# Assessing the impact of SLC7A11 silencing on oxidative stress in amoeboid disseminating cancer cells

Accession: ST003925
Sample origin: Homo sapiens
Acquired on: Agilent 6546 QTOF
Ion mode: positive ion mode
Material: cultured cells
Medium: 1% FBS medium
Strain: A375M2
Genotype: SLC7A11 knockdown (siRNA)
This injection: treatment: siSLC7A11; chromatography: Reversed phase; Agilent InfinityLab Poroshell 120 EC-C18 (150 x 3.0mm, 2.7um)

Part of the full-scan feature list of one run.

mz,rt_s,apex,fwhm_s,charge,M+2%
1175.025,749,1.0e4,16,-,-
1304.896,749,9.8e3,11,2,-
1463.179,749,9.6e3,7,-,-
1302.407,749,9.5e3,12,2,-
1026.437,749,9.4e3,9,2,-
1326.656,749,9.3e3,11,2,-
1028.326,749,9.3e3,8,-,-
1028.931,749,9.2e3,13,-,-
947.846,749,9.1e3,5,-,-
854.279,749,8.8e3,8,-,-
1488.606,749,8.7e3,9,-,-
947.655,749,8.6e3,11,-,-
1140.028,749,8.5e3,7,3,-
1463.613,749,8.4e3,16,-,-
1179.690,749,8.4e3,5,-,-
1164.573,749,8.2e3,7,-,-
1307.525,749,8.1e3,5,-,-
947.666,749,8.1e3,13,-,-
1029.224,749,8.0e3,7,-,-
1304.264,749,8.0e3,7,2,-
1177.469,749,8.0e3,11,-,-
1164.682,749,7.9e3,8,-,-
1061.623,749,7.7e3,9,-,-
1157.685,749,7.7e3,8,3,-
1160.808,749,7.6e3,9,-,-
1466.324,749,7.4e3,7,-,-
1324.898,749,7.2e3,9,-,-
1142.917,749,7.1e3,6,3,-
1063.913,749,6.9e3,7,-,-
1057.525,749,6.8e3,13,-,-
1175.149,749,6.7e3,10,-,-
1138.254,750,2.1e4,11,3,-
1460.613,750,2.1e4,12,-,-
1024.428,750,2.0e4,10,2,-
930.033,750,1.9e4,13,-,-
1040.228,750,1.9e4,12,-,-
1460.759,750,1.8e4,10,-,-
1040.027,750,1.7e4,12,-,-
1460.636,750,1.7e4,8,-,-
1485.319,750,1.7e4,11,-,-
1300.287,750,1.6e4,11,-,-
1304.655,750,1.5e4,9,2,-
1302.657,750,1.3e4,11,-,-
852.030,750,1.3e4,7,3,-
931.940,750,1.3e4,11,-,-
1283.274,750,1.3e4,5,-,-
1042.420,750,1.3e4,16,-,-
1159.692,750,1.3e4,12,-,-
1280.282,750,1.2e4,13,2,-
1485.612,750,1.2e4,13,-,-
1043.920,750,1.2e4,14,2,-
1160.019,750,1.2e4,9,3,-
1143.469,750,1.2e4,10,-,-
1485.179,750,1.1e4,12,-,-
1175.135,750,1.1e4,10,-,-
1299.931,750,1.1e4,7,-,-
933.392,750,1.1e4,11,-,-
852.531,750,1.1e4,9,-,-
1024.334,750,1.1e4,16,-,-
1043.824,750,1.1e4,18,2,-
1156.139,750,1.1e4,15,-,-
1046.223,750,1.0e4,17,-,-
933.026,750,1.0e4,6,-,-
933.202,750,1.0e4,6,-,-
947.756,750,1.0e4,15,-,-
1321.772,750,1.0e4,14,-,-
1488.461,750,1.0e4,13,-,-
1321.907,750,9.9e3,15,-,-
1135.468,750,9.7e3,7,-,-
1141.249,750,9.5e3,12,-,-
1162.135,750,9.4e3,9,-,-
1283.527,750,9.2e3,13,-,-
1177.577,750,8.8e3,15,-,-
1042.024,750,8.7e3,13,2,-
1024.443,750,8.7e3,15,-,-
1045.922,750,8.5e3,6,2,-
1039.720,750,8.5e3,7,1,-
1485.758,750,8.3e3,13,-,-
1179.465,750,8.2e3,11,-,-
1165.135,750,8.1e3,8,-,-
1326.641,750,8.0e3,15,2,-
1326.896,750,8.0e3,6,-,-
1327.023,750,8.0e3,5,-,-
1281.166,750,7.9e3,4,-,-
1491.315,750,7.9e3,8,-,-
933.213,750,7.7e3,16,-,-
1139.914,750,7.7e3,10,3,-
1046.320,750,7.6e3,17,-,-
933.760,750,7.6e3,6,-,-
1179.803,750,7.5e3,5,-,-
1491.034,750,7.5e3,11,-,-
1324.528,750,7.4e3,7,-,-
1182.573,750,7.4e3,9,-,-
1510.449,750,7.3e3,7,-,-
1157.585,750,7.1e3,8,3,-
1322.280,750,6.9e3,15,-,-
1282.418,750,6.8e3,14,2,-
1488.742,750,6.8e3,10,-,-
1028.522,750,6.8e3,8,-,-
1177.359,750,6.7e3,13,3,-
